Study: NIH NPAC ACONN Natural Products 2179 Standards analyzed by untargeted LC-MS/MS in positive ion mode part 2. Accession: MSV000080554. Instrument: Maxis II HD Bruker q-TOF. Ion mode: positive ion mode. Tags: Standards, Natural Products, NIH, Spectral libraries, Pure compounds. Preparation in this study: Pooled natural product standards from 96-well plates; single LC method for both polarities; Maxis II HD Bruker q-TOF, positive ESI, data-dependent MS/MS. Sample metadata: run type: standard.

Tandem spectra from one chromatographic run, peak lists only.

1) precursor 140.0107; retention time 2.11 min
WEAK, ≤ 20 %: 79.982,90.988,93.984,95.029,102.998,107.962,110.988,117.015,119.015,120.022,120.991,125.000,127.989
STRONG, > 20 %: 78.996,80.990,97.006,99.005,124.966

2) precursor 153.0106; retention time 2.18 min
WEAK, ≤ 20 %: 90.980,100.852,100.996,101.108,102.077,110.015,122.968,148.811
STRONG, > 20 %: 78.996,97.007,101.012,104.995,108.989,118.017,123.001,140.980,141.018,141.987

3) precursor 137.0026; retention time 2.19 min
WEAK, ≤ 20 %: 71.006,77.987,78.977,87.999,90.953,91.999,101.997,106.999,118.944,120.916,125.012
STRONG, > 20 %: 86.003,86.991,95.009,95.998,97.006,104.014,116.007

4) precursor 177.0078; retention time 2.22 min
WEAK, ≤ 20 %: 76.999,77.988,86.996,87.996,97.005,105.012,109.988,117.004,118.000,125.012,126.009,146.008,147.007
STRONG, > 20 %: 86.002,95.009,96.004,104.014,116.007

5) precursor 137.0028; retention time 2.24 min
WEAK, ≤ 20 %: 73.914,76.998,78.992,87.927,87.995,94.862,97.007,100.988,102.954,105.016,125.012
STRONG, > 20 %: 77.988,86.003,86.992,95.010,95.998,104.015,116.005

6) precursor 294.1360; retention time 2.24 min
WEAK, ≤ 20 %: 125.014,134.065,136.060,156.971,162.056,163.888,164.035,164.081,174.985,177.044,190.057,193.070,194.087,234.989,248.168,276.170
STRONG, > 20 %: 149.047,192.065

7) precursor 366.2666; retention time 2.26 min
WEAK, ≤ 20 %: 121.089,122.096,134.096,135.102,147.106,148.115,160.114,188.146,233.141,246.150,251.154,264.162,290.177,330.243,331.250,349.257
STRONG, > 20 %: 348.253,366.265

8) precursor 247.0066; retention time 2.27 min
WEAK, ≤ 20 %: 90.902,99.000,108.914,121.086,125.973,126.927,140.996,189.916
STRONG, > 20 %: 125.002,143.013,143.984,153.896,159.007,168.917,168.993,171.906,186.929,187.004

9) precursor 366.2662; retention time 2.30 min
WEAK, ≤ 20 %: 120.081,121.089,134.097,135.106,146.098,147.107,148.113,160.113,233.141,246.151,248.198,260.167,260.197,264.162,330.244,349.254
STRONG, > 20 %: 348.254,366.265

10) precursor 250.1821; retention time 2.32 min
WEAK, ≤ 20 %: 106.064,120.080,122.095,135.106,138.093,146.098,147.104,148.112,160.114,161.116,176.145,190.159,204.175,233.175
STRONG, > 20 %: 121.089,134.097,232.170,250.180

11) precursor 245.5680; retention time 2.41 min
WEAK, ≤ 20 %: 97.009,128.029,134.981,141.982,191.055
STRONG, > 20 %: 78.997,90.904,141.018,143.012,143.985,157.012,159.008,166.995,171.906,185.005,186.928,189.914,206.083

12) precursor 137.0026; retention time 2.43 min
WEAK, ≤ 20 %: 77.986,84.000,86.027,87.018,87.988,96.046,99.005,105.002,107.004,107.991,109.989,116.006,126.013
STRONG, > 20 %: 86.002,86.992,95.009,96.000,104.014
